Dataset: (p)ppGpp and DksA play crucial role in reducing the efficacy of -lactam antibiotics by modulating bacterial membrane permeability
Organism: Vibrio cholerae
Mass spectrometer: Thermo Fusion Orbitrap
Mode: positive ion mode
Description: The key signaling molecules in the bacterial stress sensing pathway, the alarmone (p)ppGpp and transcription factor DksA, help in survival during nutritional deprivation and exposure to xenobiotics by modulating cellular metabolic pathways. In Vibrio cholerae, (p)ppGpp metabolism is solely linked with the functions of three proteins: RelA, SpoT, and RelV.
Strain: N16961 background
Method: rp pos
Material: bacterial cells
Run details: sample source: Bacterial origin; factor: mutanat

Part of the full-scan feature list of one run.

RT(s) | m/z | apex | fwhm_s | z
545 | 229.1199 | 3.2e4 | 9 | -
545 | 184.0581 | 3.1e4 | 142 | -
545 | 205.0860 | 1.8e4 | 83 | -
545 | 231.1002 | 1.2e4 | 20 | -
545 | 235.1303 | 9.9e3 | 28 | -
545 | 205.1222 | 8.3e3 | 21 | -
545 | 221.1168 | 8.3e3 | 16 | -
545 | 171.1017 | 8.0e3 | 25 | -
545 | 189.1274 | 6.8e3 | 23 | -
545 | 142.0350 | 6.1e3 | 58 | -
545 | 311.2566 | 6.0e3 | 9 | -
545 | 134.0380 | 5.9e3 | 20 | -
547 | 441.2977 | 3.6e4 | 225 | -
547 | 151.1118 | 3.3e4 | 89 | -
547 | 169.1223 | 3.0e4 | 39 | -
547 | 179.1043 | 2.4e4 | 7 | -
547 | 163.1118 | 1.3e4 | 20 | -
547 | 133.9589 | 7.0e3 | 85 | -
547 | 212.0530 | 6.2e3 | 27 | -
549 | 163.0390 | 3.6e4 | 9 | -
549 | 181.0496 | 2.5e4 | 14 | -
549 | 251.1281 | 2.3e4 | 9 | -
549 | 183.1380 | 1.5e4 | 42 | -
549 | 257.0784 | 1.5e4 | 11 | -
549 | 151.0452 | 1.2e4 | 181 | -
549 | 117.9894 | 1.1e4 | 145 | -
549 | 253.1800 | 7.8e3 | 21 | -
549 | 282.2792 | 7.4e3 | 27 | -
549 | 158.9631 | 5.5e3 | 9 | -
550 | 441.1521 | 4.2e4 | 12 | 1
550 | 279.1202 | 3.2e4 | 9 | -
550 | 115.1118 | 2.1e4 | 16 | -
550 | 452.2774 | 1.6e4 | 16 | -
550 | 288.1806 | 1.1e4 | 27 | -
550 | 309.1310 | 1.1e4 | 14 | -
550 | 151.0754 | 7.2e3 | 18 | -
552 | 191.1642 | 3.3e4 | 9 | -
552 | 193.1224 | 3.0e4 | 25 | -
552 | 315.1340 | 2.7e4 | 7 | -
552 | 225.1097 | 2.6e4 | 14 | -
552 | 215.1043 | 1.8e4 | 16 | -
552 | 483.2719 | 8.1e3 | 16 | -
552 | 227.1642 | 7.2e3 | 51 | -
554 | 134.0812 | 3.9e4 | 300 | -
554 | 243.1955 | 3.7e4 | 5 | -
554 | 305.1359 | 2.3e4 | 16 | -
554 | 187.1118 | 2.0e4 | 5 | -
554 | 455.2253 | 1.9e4 | 7 | -
554 | 113.1074 | 1.8e4 | 295 | -
554 | 233.1174 | 1.7e4 | 5 | -
554 | 187.1329 | 1.7e4 | 30 | -
554 | 185.0809 | 9.0e3 | 16 | -
554 | 229.1799 | 8.8e3 | 135 | -
554 | 161.0961 | 7.3e3 | 11 | -
554 | 284.2666 | 6.4e3 | 14 | -
556 | 279.0934 | 2.8e4 | 481 | -
556 | 299.1245 | 1.5e4 | 14 | -
556 | 241.1800 | 1.5e4 | 18 | -
556 | 137.0962 | 1.4e4 | 48 | -
556 | 201.1485 | 1.1e4 | 43 | -
556 | 403.1749 | 7.7e3 | 9 | -
556 | 100.1122 | 7.2e3 | 227 | -
556 | 315.1569 | 6.7e3 | 39 | -
556 | 355.2822 | 6.2e3 | 7 | -
558 | 253.0835 | 4.3e4 | 7 | -
558 | 293.1359 | 2.5e4 | 21 | -
558 | 185.0961 | 1.8e4 | 11 | -
558 | 243.1356 | 1.6e4 | 12 | -
558 | 121.1013 | 1.4e4 | 41 | -
558 | 284.2948 | 1.1e4 | 326 | -
558 | 213.1486 | 6.8e3 | 7 | -
558 | 413.2665 | 6.5e3 | 18 | -
559 | 217.1199 | 4.3e4 | 7 | -
559 | 245.1148 | 3.8e4 | 7 | -
559 | 261.1460 | 3.5e4 | 9 | -
559 | 135.0805 | 3.0e4 | 7 | -
559 | 205.1223 | 2.3e4 | 14 | -
559 | 152.9693 | 1.3e4 | 76 | -
559 | 207.1375 | 1.2e4 | 30 | -
559 | 384.3474 | 8.3e3 | 14 | -
559 | 791.4807 | 8.2e3 | 11 | -
561 | 177.1274 | 3.4e4 | 9 | -
561 | 393.2975 | 2.9e4 | 20 | -
561 | 504.3062 | 1.3e4 | 21 | -
561 | 174.1278 | 1.1e4 | 78 | -
561 | 371.1628 | 8.4e3 | 20 | -
563 | 256.2637 | 3.0e4 | 9 | -
563 | 372.3190 | 1.3e4 | 58 | -
566 | 172.1696 | 1.3e4 | 9 | -
568 | 165.1274 | 2.3e4 | 28 | -
568 | 167.1431 | 2.1e4 | 39 | -
568 | 263.1642 | 1.6e4 | 19 | -
568 | 505.2539 | 1.1e4 | 14 | -
570 | 235.1332 | 3.7e4 | 12 | -
570 | 257.1148 | 3.1e4 | 11 | -
570 | 87.0442 | 2.6e4 | 7 | -
572 | 236.1858 | 3.4e4 | 7 | -
572 | 263.0562 | 2.4e4 | 19 | -
573 | 237.1853 | 1.9e4 | 23 | -
573 | 277.0719 | 1.5e4 | 12 | -
573 | 239.1252 | 1.4e4 | 12 | -
573 | 372.3190 | 1.3e4 | 23 | -
573 | 371.1628 | 1.2e4 | 39 | -
573 | 154.9557 | 1.2e4 | 21 | -
575 | 234.0972 | 1.7e4 | 74 | -
575 | 219.1381 | 1.5e4 | 23 | -
575 | 144.0656 | 1.3e4 | 105 | -
575 | 89.0598 | 1.1e4 | 46 | -
575 | 191.9720 | 1.0e4 | 19 | -
575 | 496.4209 | 9.9e3 | 9 | -
575 | 113.0598 | 9.5e3 | 12 | -
575 | 333.3000 | 9.3e3 | 21 | -
575 | 501.3762 | 9.2e3 | 7 | -
575 | 299.2581 | 9.1e3 | 11 | -
575 | 245.1510 | 8.7e3 | 7 | -
575 | 241.1800 | 8.1e3 | 12 | -
577 | 201.1275 | 4.1e4 | 7 | -
577 | 249.1464 | 3.8e4 | 7 | -
577 | 379.2818 | 3.5e4 | 14 | -
577 | 249.1489 | 2.8e4 | 5 | -
577 | 227.2006 | 2.3e4 | 16 | -
577 | 325.2714 | 2.0e4 | 11 | -
577 | 141.0911 | 1.8e4 | 67 | -
577 | 457.3500 | 1.6e4 | 11 | -
577 | 357.1471 | 1.4e4 | 71 | -
577 | 147.1200 | 1.3e4 | 50 | -
577 | 120.9808 | 9.7e3 | 27 | -
577 | 120.0198 | 9.2e3 | 14 | -
577 | 231.1367 | 9.0e3 | 7 | -
577 | 141.0139 | 8.1e3 | 18 | -
579 | 303.2895 | 1.5e4 | 11 | -
581 | 135.0805 | 4.0e4 | 11 | -
581 | 527.3115 | 3.9e4 | 7 | -
581 | 489.3042 | 2.9e4 | 5 | -
581 | 186.1853 | 2.1e4 | 11 | -
581 | 347.1844 | 1.7e4 | 12 | -
581 | 251.1619 | 1.1e4 | 14 | -
582 | 299.1617 | 4.2e4 | 9 | -
582 | 221.1172 | 2.2e4 | 12 | -
582 | 207.1380 | 2.0e4 | 16 | -
582 | 162.9914 | 1.8e4 | 16 | -
582 | 828.4007 | 9.6e3 | 21 | -
584 | 765.4654 | 2.0e4 | 48 | 1
584 | 791.4814 | 1.8e4 | 46 | -
584 | 720.5445 | 1.4e4 | 14 | -
584 | 823.4827 | 1.4e4 | 34 | -
584 | 183.1744 | 1.1e4 | 39 | -
584 | 127.0754 | 1.1e4 | 57 | -
584 | 202.0331 | 9.0e3 | 27 | -
584 | 229.1799 | 8.9e3 | 23 | -
584 | 845.4642 | 8.5e3 | 37 | -
586 | 244.2272 | 3.6e4 | 7 | -
586 | 237.1460 | 2.6e4 | 9 | -
586 | 189.1274 | 1.8e4 | 27 | -
586 | 253.1801 | 1.7e4 | 12 | -
586 | 199.0941 | 1.4e4 | 57 | -
586 | 818.4454 | 1.0e4 | 30 | -
586 | 282.2792 | 9.0e3 | 9 | -
586 | 197.0178 | 7.6e3 | 18 | -
588 | 94.0652 | 1.2e4 | 121 | -
588 | 353.2663 | 1.2e4 | 18 | -
588 | 704.4865 | 9.5e3 | 23 | -
588 | 175.9853 | 8.5e3 | 19 | -
588 | 107.0856 | 8.0e3 | 27 | -
588 | 448.1167 | 7.9e3 | 19 | -
589 | 806.4182 | 2.0e4 | 30 | -
589 | 213.1250 | 1.9e4 | 9 | -
589 | 187.1118 | 1.9e4 | 16 | -
589 | 801.4365 | 1.1e4 | 37 | -
589 | 313.1988 | 8.9e3 | 12 | -
589 | 277.2651 | 8.0e3 | 19 | -
591 | 639.9461 | 1.3e4 | 12 | -
591 | 275.1617 | 1.2e4 | 11 | -
593 | 253.1409 | 2.5e4 | 12 | -
593 | 790.4465 | 8.8e3 | 12 | -
595 | 367.2091 | 1.6e4 | 14 | -
595 | 370.7497 | 1.6e4 | 16 | -
595 | 583.2553 | 1.5e4 | 11 | -
595 | 453.1881 | 1.4e4 | 16 | -
595 | 225.1847 | 1.3e4 | 21 | -
595 | 792.4842 | 1.0e4 | 16 | -
595 | 534.4856 | 7.7e3 | 7 | -
596 | 727.5076 | 2.2e4 | 28 | 1
596 | 293.2103 | 1.9e4 | 21 | -
596 | 325.2713 | 1.6e4 | 9 | -
596 | 297.0825 | 1.5e4 | 32 | -
596 | 253.2165 | 1.4e4 | 7 | -
596 | 700.4888 | 1.2e4 | 41 | -
596 | 395.3132 | 1.1e4 | 7 | -
596 | 716.2858 | 9.2e3 | 12 | -
598 | 379.2818 | 3.7e4 | 11 | -
598 | 371.3267 | 3.6e4 | 7 | -
598 | 289.1410 | 3.6e4 | 7 | -
598 | 209.1536 | 3.2e4 | 14 | -
598 | 331.1882 | 2.6e4 | 9 | -
598 | 175.1482 | 1.5e4 | 7 | -
598 | 272.2041 | 1.5e4 | 32 | -
598 | 312.1966 | 1.5e4 | 27 | -
598 | 577.5093 | 1.3e4 | 46 | -
598 | 320.3160 | 1.3e4 | 30 | -
